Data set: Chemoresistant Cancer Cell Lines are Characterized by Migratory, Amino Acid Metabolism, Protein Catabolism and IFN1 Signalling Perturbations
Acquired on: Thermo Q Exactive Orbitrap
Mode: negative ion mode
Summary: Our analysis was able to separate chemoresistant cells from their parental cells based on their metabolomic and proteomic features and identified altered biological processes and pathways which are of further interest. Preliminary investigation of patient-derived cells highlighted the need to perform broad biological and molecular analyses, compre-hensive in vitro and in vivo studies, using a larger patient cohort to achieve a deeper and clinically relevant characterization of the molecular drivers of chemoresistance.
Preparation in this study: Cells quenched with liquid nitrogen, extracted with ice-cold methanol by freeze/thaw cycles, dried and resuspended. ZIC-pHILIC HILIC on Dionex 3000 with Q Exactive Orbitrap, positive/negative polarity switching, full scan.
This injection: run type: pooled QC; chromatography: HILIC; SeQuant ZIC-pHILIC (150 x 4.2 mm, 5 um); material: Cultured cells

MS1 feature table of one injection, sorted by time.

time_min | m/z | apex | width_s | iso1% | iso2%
0.40 | 132.864 | 4.0e5 | 15 | - | -
0.72 | 132.863 | 3.9e5 | 19 | - | -
0.74 | 105.936 | 3.5e6 | 90 | - | -
1.02 | 232.739 | 4.4e5 | 48 | - | -
1.18 | 585.522 | 4.0e5 | 20 | - | -
1.31 | 98.934 | 2.3e6 | 44 | - | -
1.33 | 132.863 | 3.9e5 | 12 | - | -
1.58 | 98.934 | 2.1e6 | 11 | - | -
1.86 | 98.934 | 2.3e6 | 5 | - | -
1.89 | 232.739 | 4.3e5 | 7 | - | -
2.01 | 98.934 | 2.3e6 | 21 | - | -
2.10 | 410.629 | 6.0e5 | 33 | - | -
2.14 | 96.970 | 2.1e6 | 128 | - | -
2.19 | 105.936 | 3.5e6 | 23 | - | -
2.31 | 105.936 | 3.3e6 | 11 | - | -
2.36 | 98.934 | 2.3e6 | 5 | - | -
2.48 | 100.985 | 5.8e5 | 100 | - | -
2.64 | 98.934 | 2.4e6 | 15 | - | -
2.69 | 98.934 | 2.3e6 | 22 | - | -
2.81 | 394.660 | 4.0e5 | 15 | - | -
2.83 | 105.936 | 3.8e6 | 56 | - | -
2.83 | 257.785 | 6.0e5 | 40 | - | -
2.95 | 514.325 | 2.8e6 | 10 | 30 | -
2.96 | 488.598 | 7.7e5 | 14 | - | -
2.96 | 232.739 | 4.0e5 | 12 | - | -
2.98 | 817.500 | 5.7e5 | 8 | 63 | -
2.98 | 325.166 | 4.7e5 | 12 | - | -
2.98 | 841.501 | 4.4e5 | 7 | 45 | -
2.99 | 819.516 | 3.6e6 | 8 | 48 | -
2.99 | 865.501 | 1.4e6 | 8 | 66 | 30
2.99 | 287.143 | 1.4e6 | 9 | 29 | -
2.99 | 795.516 | 1.2e6 | 9 | 42 | -
2.99 | 797.531 | 1.2e6 | 8 | 60 | -
2.99 | 332.174 | 9.0e5 | 8 | - | -
2.99 | 769.501 | 6.8e5 | 8 | 45 | -
2.99 | 845.531 | 5.3e5 | 8 | 63 | -
2.99 | 666.058 | 5.3e5 | 8 | 42 | -
2.99 | 791.484 | 4.5e5 | 7 | - | -
3.01 | 745.502 | 2.0e6 | 9 | - | -
3.01 | 771.517 | 1.4e6 | 9 | 66 | -
3.01 | 793.500 | 9.8e5 | 6 | 49 | -
3.01 | 587.201 | 9.0e5 | 9 | - | -
3.01 | 585.203 | 7.9e5 | 12 | 37 | -
3.01 | 583.524 | 6.6e5 | 22 | - | -
3.01 | 559.564 | 5.4e5 | 14 | - | -
3.01 | 843.516 | 4.8e5 | 8 | - | -
3.01 | 743.485 | 4.8e5 | 8 | - | -
3.01 | 650.494 | 4.4e5 | 9 | - | -
3.01 | 847.541 | 4.0e5 | 7 | - | -
3.02 | 561.562 | 1.4e6 | 25 | - | -
3.02 | 573.178 | 1.2e6 | 9 | 43 | 37
3.02 | 799.546 | 1.0e6 | 8 | - | -
3.02 | 654.491 | 5.4e5 | 13 | - | -
3.02 | 585.522 | 4.5e5 | 11 | - | -
3.04 | 747.516 | 3.1e6 | 9 | 52 | -
3.04 | 274.126 | 1.8e6 | 11 | - | -
3.04 | 571.180 | 1.6e6 | 9 | - | -
3.04 | 758.495 | 1.3e6 | 8 | 47 | -
3.04 | 565.558 | 1.2e6 | 34 | - | -
3.04 | 911.563 | 1.0e6 | 6 | 30 | -
3.04 | 812.543 | 8.3e5 | 7 | 52 | -
3.04 | 652.492 | 7.5e5 | 12 | - | -
3.04 | 551.431 | 4.8e5 | 6 | - | -
3.04 | 832.509 | 4.5e5 | 6 | - | -
3.05 | 535.282 | 2.9e6 | 12 | - | -
3.05 | 887.562 | 2.7e6 | 8 | 42 | -
3.05 | 833.516 | 2.3e6 | 7 | 60 | -
3.05 | 465.305 | 1.8e6 | 8 | 31 | -
3.05 | 824.544 | 1.4e6 | 9 | 58 | -
3.05 | 272.119 | 1.3e6 | 12 | 36 | -
3.05 | 280.135 | 1.1e6 | 11 | 39 | -
3.05 | 889.576 | 1.1e6 | 8 | 44 | -
3.05 | 285.799 | 1.1e6 | 195 | - | -
3.05 | 581.526 | 8.5e5 | 24 | - | -
3.05 | 848.542 | 7.3e5 | 8 | - | -
3.05 | 266.119 | 7.2e5 | 11 | - | -
3.05 | 909.547 | 7.0e5 | 7 | 52 | -
3.05 | 732.482 | 6.5e5 | 9 | 49 | -
3.05 | 569.441 | 4.8e5 | 7 | - | -
3.05 | 913.579 | 4.7e5 | 7 | - | -
3.05 | 489.277 | 4.5e5 | 6 | - | -
3.05 | 916.598 | 4.0e5 | 5 | - | -
3.07 | 788.540 | 2.4e6 | 8 | 48 | -
3.07 | 883.533 | 2.3e6 | 8 | 49 | -
3.07 | 800.545 | 1.2e6 | 8 | 52 | -
3.07 | 719.486 | 8.3e5 | 21 | 69 | -
3.07 | 1175.772 | 6.6e5 | 9 | 85 | -
3.07 | 417.210 | 5.6e5 | 5 | - | -
3.07 | 808.509 | 4.9e5 | 7 | - | -
3.07 | 547.261 | 4.6e5 | 6 | - | -
3.07 | 838.557 | 4.3e5 | 6 | - | -
3.07 | 379.753 | 4.3e5 | 5 | - | -
3.07 | 278.797 | 3.9e5 | 25 | - | -
3.08 | 760.512 | 1.9e6 | 9 | 61 | 29
3.08 | 802.559 | 1.7e6 | 9 | 51 | -
3.08 | 365.342 | 1.3e6 | 15 | - | -
3.08 | 746.508 | 1.3e6 | 23 | - | -
3.08 | 859.532 | 1.3e6 | 9 | 59 | -
3.08 | 814.557 | 8.9e5 | 6 | - | -
3.08 | 810.527 | 7.2e5 | 8 | 54 | -
3.08 | 274.627 | 7.0e5 | 8 | - | -
3.08 | 337.311 | 6.6e5 | 10 | - | -
3.08 | 784.513 | 6.5e5 | 10 | 49 | -
3.08 | 392.760 | 6.4e5 | 5 | - | -
3.08 | 393.767 | 5.5e5 | 5 | - | -
3.08 | 499.378 | 4.5e5 | 4 | - | -
3.08 | 284.217 | 4.5e5 | 7 | - | -
3.10 | 259.111 | 1.7e6 | 12 | - | -
3.10 | 421.225 | 6.7e5 | 7 | - | -
3.10 | 857.517 | 5.8e5 | 8 | - | -
3.10 | 367.357 | 5.4e5 | 7 | - | -
3.10 | 266.621 | 5.1e5 | 3 | - | -
3.10 | 777.518 | 4.8e5 | 7 | - | -
3.11 | 536.285 | 9.0e5 | 11 | - | -
3.11 | 203.869 | 6.7e5 | 24 | - | -
3.11 | 481.629 | 4.7e5 | 11 | - | -
3.13 | 365.044 | 6.6e5 | 7 | - | -
3.13 | 287.797 | 5.4e5 | 35 | - | -
3.13 | 339.178 | 4.0e5 | 6 | - | -
3.14 | 337.205 | 6.2e5 | 5 | - | -
3.14 | 341.194 | 4.6e5 | 7 | - | -
3.14 | 559.027 | 4.4e5 | 4 | - | -
3.14 | 396.693 | 4.3e5 | 9 | - | -
3.16 | 488.968 | 3.1e6 | 8 | - | -
3.16 | 363.046 | 8.5e5 | 7 | - | -
3.16 | 475.288 | 7.3e5 | 11 | - | -
3.16 | 165.041 | 5.9e5 | 11 | - | -
3.16 | 397.225 | 5.4e5 | 8 | - | -
3.17 | 340.203 | 2.2e6 | 15 | - | -
3.17 | 283.306 | 2.2e6 | 21 | - | -
3.17 | 309.173 | 2.0e6 | 19 | - | -
3.17 | 791.530 | 9.0e5 | 18 | - | -
3.19 | 327.148 | 2.3e6 | 10 | - | -
3.19 | 764.512 | 2.0e6 | 20 | - | -
3.19 | 392.697 | 1.1e6 | 24 | - | -
3.19 | 337.330 | 1.0e6 | 17 | - | -
3.19 | 561.025 | 9.5e5 | 9 | - | -
3.19 | 95.951 | 8.7e5 | 5 | - | -
3.19 | 399.310 | 8.4e5 | 7 | - | -
3.19 | 225.133 | 7.0e5 | 6 | - | -
3.19 | 239.059 | 5.2e5 | 9 | - | -
3.20 | 623.455 | 3.2e6 | 12 | 47 | -
3.20 | 265.118 | 2.0e6 | 12 | - | -
3.20 | 472.092 | 1.9e6 | 12 | - | -
3.20 | 718.486 | 1.6e6 | 18 | - | -
3.20 | 388.155 | 7.7e5 | 4 | - | -
3.20 | 374.732 | 6.6e5 | 11 | - | -
3.22 | 309.279 | 1.5e6 | 22 | - | -
3.22 | 353.199 | 1.0e6 | 14 | - | -
3.22 | 446.060 | 8.8e5 | 9 | - | -
3.22 | 943.650 | 7.9e5 | 11 | - | -
3.22 | 842.553 | 7.2e5 | 11 | - | -
3.23 | 418.317 | 2.5e6 | 22 | - | -
3.23 | 368.288 | 2.5e6 | 18 | - | -
3.23 | 96.960 | 1.9e6 | 10 | - | -
3.23 | 298.156 | 1.3e6 | 17 | - | -
3.23 | 297.280 | 9.1e5 | 11 | - | -
3.23 | 221.789 | 8.5e5 | 6 | - | -
3.23 | 394.280 | 8.3e5 | 5 | - | -
3.25 | 336.326 | 3.5e6 | 21 | - | -
3.25 | 819.558 | 2.2e6 | 33 | - | -
3.25 | 267.233 | 1.4e6 | 18 | - | -
3.25 | 765.516 | 9.7e5 | 16 | - | -
3.25 | 95.951 | 8.8e5 | 7 | - | -
3.25 | 766.531 | 8.3e5 | 12 | - | -
3.26 | 532.994 | 1.2e6 | 15 | - | -
3.26 | 305.248 | 9.8e5 | 14 | - | -
3.28 | 715.609 | 3.5e6 | 14 | 41 | -
3.28 | 393.277 | 3.2e6 | 19 | - | -
3.28 | 844.568 | 1.8e6 | 27 | - | -
3.28 | 96.960 | 1.8e6 | 5 | - | -
3.28 | 470.093 | 1.6e6 | 15 | - | -
3.28 | 395.274 | 1.0e6 | 19 | - | -
3.28 | 355.285 | 9.4e5 | 10 | - | -
3.28 | 816.539 | 8.2e5 | 11 | - | -
3.28 | 89.024 | 7.5e5 | 9 | - | -
3.29 | 255.211 | 3.7e6 | 23 | - | -
3.29 | 277.217 | 1.2e6 | 9 | - | -
3.29 | 327.232 | 1.2e6 | 16 | - | -
3.29 | 300.262 | 8.9e5 | 9 | - | -
3.29 | 171.102 | 7.8e5 | 10 | - | -
3.31 | 375.311 | 3.2e6 | 26 | - | -
3.31 | 403.305 | 1.7e6 | 26 | - | -
3.31 | 371.278 | 1.4e6 | 24 | - | -
3.31 | 251.201 | 1.4e6 | 13 | - | -
3.31 | 398.327 | 9.5e5 | 5 | - | -
3.31 | 474.091 | 9.4e5 | 13 | - | -
3.31 | 713.575 | 8.5e5 | 5 | - | -
3.32 | 283.324 | 1.6e6 | 10 | - | -
3.32 | 848.595 | 1.2e6 | 49 | - | -
3.32 | 722.511 | 1.2e6 | 19 | - | -
3.32 | 724.597 | 1.1e6 | 33 | - | -
3.32 | 595.424 | 1.0e6 | 12 | - | -
3.32 | 344.165 | 9.9e5 | 8 | - | -
3.32 | 452.331 | 7.9e5 | 11 | - | -
3.34 | 283.315 | 2.7e6 | 11 | - | -
3.34 | 341.305 | 1.7e6 | 27 | - | -
3.34 | 790.524 | 1.7e6 | 21 | - | -
3.34 | 660.549 | 1.6e6 | 24 | - | -
3.34 | 248.581 | 1.5e6 | 8 | - | -
3.34 | 766.523 | 1.3e6 | 5 | - | -
3.35 | 271.227 | 3.1e6 | 21 | - | -
3.35 | 688.580 | 2.6e6 | 14 | - | -
3.35 | 365.246 | 2.3e6 | 24 | - | -
3.35 | 375.273 | 1.6e6 | 20 | - | -
3.35 | 630.484 | 1.3e6 | 9 | - | -
3.35 | 337.053 | 8.0e5 | 7 | - | -
3.37 | 444.061 | 2.1e6 | 17 | - | -
3.37 | 442.063 | 1.9e6 | 15 | - | -
3.37 | 557.477 | 1.3e6 | 12 | - | -
3.37 | 254.221 | 1.2e6 | 6 | - | -
3.37 | 394.695 | 1.0e6 | 4 | - | -
3.37 | 409.202 | 8.0e5 | 11 | - | -
3.38 | 659.547 | 3.5e6 | 14 | - | -
3.38 | 269.212 | 2.9e6 | 11 | - | -
3.38 | 295.227 | 1.8e6 | 11 | - | -
3.38 | 763.558 | 1.7e6 | 34 | - | -
3.38 | 258.241 | 1.2e6 | 28 | - | -
3.38 | 343.321 | 1.1e6 | 14 | - | -
3.38 | 343.169 | 9.5e5 | 8 | - | -
3.38 | 615.547 | 9.0e5 | 13 | - | -
3.40 | 221.154 | 1.2e6 | 19 | - | -
3.40 | 192.111 | 7.0e5 | 7 | - | -
3.41 | 390.286 | 3.1e6 | 25 | 27 | -
3.41 | 299.259 | 2.2e6 | 20 | - | -
3.41 | 213.186 | 2.2e6 | 14 | - | -
3.41 | 223.170 | 1.5e6 | 14 | - | -
3.41 | 742.539 | 1.2e6 | 29 | - | -
3.41 | 689.584 | 1.1e6 | 6 | - | -
3.41 | 98.967 | 9.2e5 | 36 | - | -
3.41 | 192.655 | 8.5e5 | 10 | - | -
3.41 | 563.560 | 7.5e5 | 9 | - | -
3.41 | 92.067 | 7.2e5 | 33 | - | -
3.43 | 357.282 | 2.9e6 | 10 | - | -
3.43 | 239.128 | 2.0e6 | 9 | - | -
3.43 | 483.194 | 1.9e6 | 13 | - | -
3.43 | 572.125 | 1.0e6 | 9 | - | -
3.43 | 760.548 | 9.9e5 | 5 | - | -
3.44 | 371.299 | 2.8e6 | 12 | 51 | -
3.44 | 574.125 | 1.2e6 | 12 | - | -
3.44 | 298.247 | 1.1e6 | 21 | - | -
3.44 | 241.072 | 1.0e6 | 15 | - | -
3.44 | 373.295 | 9.8e5 | 15 | - | -
3.44 | 236.105 | 7.5e5 | 11 | - | -
3.46 | 255.196 | 3.1e6 | 24 | - | -
3.46 | 485.192 | 2.0e6 | 14 | - | -
3.46 | 761.545 | 1.2e6 | 23 | - | -
3.46 | 236.610 | 1.1e6 | 10 | - | -
3.46 | 226.189 | 8.5e5 | 11 | - | -
3.46 | 96.325 | 6.9e5 | 13 | - | -
3.48 | 357.784 | 1.7e6 | 11 | - | -
3.49 | 244.137 | 1.4e6 | 10 | - | -
3.49 | 367.243 | 1.1e6 | 18 | - | -
3.51 | 315.290 | 2.2e6 | 38 | - | -
3.51 | 345.263 | 1.6e6 | 16 | - | -
3.51 | 89.024 | 1.1e6 | 7 | - | -
3.51 | 227.190 | 1.0e6 | 6 | - | -
3.52 | 376.251 | 1.0e6 | 25 | - | -
3.52 | 261.049 | 8.7e5 | 9 | - | -
3.52 | 272.124 | 8.7e5 | 7 | - | -
3.52 | 822.575 | 8.3e5 | 11 | - | -
3.54 | 597.304 | 2.9e6 | 16 | 30 | -
3.54 | 205.159 | 2.8e6 | 26 | - | -
3.54 | 549.832 | 9.3e5 | 7 | - | -
3.54 | 301.238 | 9.1e5 | 17 | - | -
3.54 | 398.326 | 7.3e5 | 18 | - | -
3.55 | 369.969 | 2.1e6 | 10 | - | -
3.55 | 269.139 | 1.4e6 | 8 | - | -
3.55 | 272.071 | 1.3e6 | 8 | - | -
3.55 | 522.283 | 1.1e6 | 22 | - | -
3.55 | 392.697 | 1.0e6 | 24 | - | -
3.55 | 263.047 | 1.0e6 | 6 | - | -
3.55 | 301.217 | 9.1e5 | 11 | - | -
3.57 | 241.181 | 2.3e6 | 13 | - | -
3.57 | 371.967 | 2.3e6 | 10 | - | -
3.57 | 243.196 | 9.6e5 | 14 | - | -
3.57 | 462.899 | 9.0e5 | 8 | - | -
3.57 | 211.134 | 8.6e5 | 14 | - | -
3.57 | 383.279 | 7.0e5 | 5 | - | -
3.57 | 371.799 | 6.2e5 | 5 | - | -
3.58 | 183.152 | 2.9e6 | 8 | - | -
3.58 | 183.112 | 1.9e6 | 5 | - | -
3.58 | 183.170 | 1.5e6 | 9 | - | -
3.58 | 367.064 | 1.4e6 | 12 | - | -
3.58 | 460.900 | 1.2e6 | 9 | - | -
3.58 | 373.965 | 1.1e6 | 10 | - | -
3.58 | 458.902 | 1.1e6 | 9 | - | -
3.58 | 286.272 | 8.2e5 | 13 | - | -
3.58 | 287.139 | 7.6e5 | 11 | - | -
3.60 | 464.314 | 8.5e5 | 18 | - | -
3.60 | 343.170 | 8.2e5 | 17 | - | -
3.60 | 395.274 | 5.2e5 | 12 | - | -
3.61 | 695.563 | 3.5e6 | 33 | 45 | -
3.61 | 213.149 | 7.3e5 | 8 | - | -
3.63 | 488.598 | 6.7e5 | 22 | - | -
3.63 | 329.237 | 6.5e5 | 16 | - | -
3.63 | 487.306 | 6.1e5 | 21 | - | -
3.63 | 666.535 | 6.0e5 | 12 | - | -
3.64 | 181.123 | 2.6e6 | 9 | - | -
3.64 | 621.302 | 6.5e5 | 7 | - | -
3.64 | 480.308 | 5.6e5 | 18 | - | -
3.66 | 740.497 | 1.1e6 | 10 | - | -
3.66 | 452.331 | 8.6e5 | 28 | - | -
3.66 | 388.155 | 5.2e5 | 14 | - | -
3.66 | 169.098 | 4.9e5 | 14 | - | -
3.67 | 723.595 | 2.1e6 | 33 | - | -
3.67 | 667.532 | 1.7e6 | 25 | - | -
3.67 | 353.233 | 8.0e5 | 13 | - | -
3.69 | 486.343 | 3.2e6 | 31 | 34 | -
3.69 | 169.123 | 1.8e6 | 10 | - | -
3.69 | 478.293 | 1.7e6 | 19 | - | -
3.69 | 253.144 | 1.4e6 | 11 | - | -
3.69 | 677.495 | 9.2e5 | 23 | - | -
3.69 | 317.762 | 5.4e5 | 17 | - | -
3.70 | 498.289 | 1.6e6 | 18 | - | -
3.70 | 215.165 | 1.3e6 | 13 | - | -
3.70 | 685.543 | 1.1e6 | 20 | - | -
3.70 | 329.190 | 1.1e6 | 14 | - | -
3.70 | 500.278 | 8.2e5 | 20 | - | -
3.70 | 187.134 | 6.8e5 | 7 | - | -
3.70 | 221.811 | 5.9e5 | 6 | - | -
3.70 | 168.115 | 5.4e5 | 6 | - | -
3.72 | 713.573 | 1.3e6 | 27 | 50 | -
3.72 | 359.306 | 6.2e5 | 17 | - | -
3.72 | 741.605 | 6.0e5 | 10 | - | -
3.72 | 427.167 | 6.0e5 | 10 | - | -
3.72 | 221.181 | 4.7e5 | 5 | - | -
3.73 | 585.202 | 6.7e5 | 15 | - | -
3.73 | 134.883 | 6.1e5 | 14 | - | -
3.73 | 462.298 | 5.1e5 | 8 | - | -
3.73 | 203.844 | 5.0e5 | 8 | - | -
3.73 | 203.869 | 4.6e5 | 5 | - | -
3.73 | 722.599 | 4.6e5 | 9 | - | -
3.75 | 240.913 | 9.4e5 | 11 | - | -
3.75 | 283.306 | 6.4e5 | 13 | - | -
3.75 | 389.690 | 4.2e5 | 14 | - | -
3.75 | 311.736 | 4.0e5 | 9 | - | -
3.75 | 583.526 | 4.0e5 | 7 | - | -
3.76 | 200.141 | 1.3e6 | 18 | 41 | -
3.76 | 238.108 | 8.1e5 | 24 | - | -
3.76 | 179.071 | 6.4e5 | 14 | - | -
3.76 | 479.296 | 6.2e5 | 10 | - | -
3.76 | 221.789 | 5.4e5 | 12 | - | -
3.78 | 584.356 | 1.3e6 | 29 | - | -
3.78 | 249.032 | 9.9e5 | 8 | - | -
3.78 | 155.107 | 6.3e5 | 13 | - | -
3.78 | 343.321 | 4.8e5 | 10 | - | -
3.79 | 255.261 | 1.8e6 | 12 | - | -
3.79 | 582.340 | 1.7e6 | 26 | - | -
3.79 | 217.052 | 1.3e6 | 10 | - | -
3.79 | 458.311 | 6.7e5 | 16 | - | -
3.79 | 390.699 | 4.4e5 | 13 | - | -
3.81 | 436.281 | 9.4e5 | 22 | - | -
3.81 | 159.887 | 6.9e5 | 16 | - | -
3.81 | 227.213 | 4.3e5 | 5 | - | -
3.82 | 691.398 | 2.9e6 | 12 | - | -
3.82 | 476.626 | 1.5e6 | 22 | - | -
3.82 | 663.367 | 1.4e6 | 11 | 57 | -
3.82 | 434.984 | 1.3e6 | 12 | - | -
3.82 | 130.087 | 7.9e5 | 20 | - | -
3.82 | 565.558 | 7.7e5 | 22 | - | -
3.82 | 521.919 | 6.9e5 | 6 | - | -
3.82 | 519.921 | 5.7e5 | 7 | - | -
3.82 | 806.591 | 5.3e5 | 9 | - | -
3.82 | 294.178 | 4.7e5 | 8 | - | -
3.82 | 419.320 | 4.4e5 | 14 | - | -
3.82 | 585.359 | 4.1e5 | 9 | - | -
3.84 | 667.189 | 2.0e6 | 9 | 39 | -
3.84 | 413.024 | 1.6e6 | 11 | - | -
3.84 | 729.110 | 1.0e6 | 7 | - | -
3.84 | 420.296 | 7.6e5 | 19 | - | -
3.84 | 283.800 | 7.4e5 | 25 | - | -
3.84 | 369.067 | 5.8e5 | 7 | - | -
3.84 | 429.166 | 4.9e5 | 14 | - | -
3.84 | 289.946 | 4.9e5 | 8 | - | -
3.85 | 165.040 | 6.2e5 | 9 | - | -
3.85 | 229.791 | 6.2e5 | 23 | - | -
3.85 | 218.828 | 5.8e5 | 7 | - | -
3.85 | 766.524 | 5.7e5 | 18 | - | -
3.85 | 417.073 | 5.7e5 | 7 | - | -
3.85 | 791.527 | 4.7e5 | 5 | - | -
3.88 | 692.401 | 1.3e6 | 13 | 41 | -
3.88 | 561.562 | 9.5e5 | 21 | - | -
3.88 | 333.124 | 7.9e5 | 5 | - | -
3.88 | 117.034 | 5.7e5 | 11 | - | -
3.88 | 157.051 | 4.7e5 | 4 | - | -
3.90 | 96.935 | 2.6e6 | 37 | - | -
3.90 | 556.324 | 2.3e6 | 22 | - | -
3.90 | 785.425 | 9.0e5 | 12 | 58 | -
3.90 | 285.799 | 9.0e5 | 28 | - | -
3.90 | 94.980 | 7.4e5 | 32 | - | -
3.90 | 415.021 | 7.2e5 | 11 | - | -
3.90 | 333.145 | 5.9e5 | 7 | - | -
3.90 | 678.499 | 4.4e5 | 8 | - | -
3.91 | 460.327 | 1.9e6 | 26 | - | -
3.91 | 226.164 | 7.7e5 | 19 | - | -
3.91 | 374.263 | 5.1e5 | 5 | - | -
3.93 | 432.296 | 1.2e6 | 9 | - | -
3.93 | 563.560 | 1.1e6 | 15 | - | -
3.93 | 470.631 | 9.6e5 | 25 | - | -
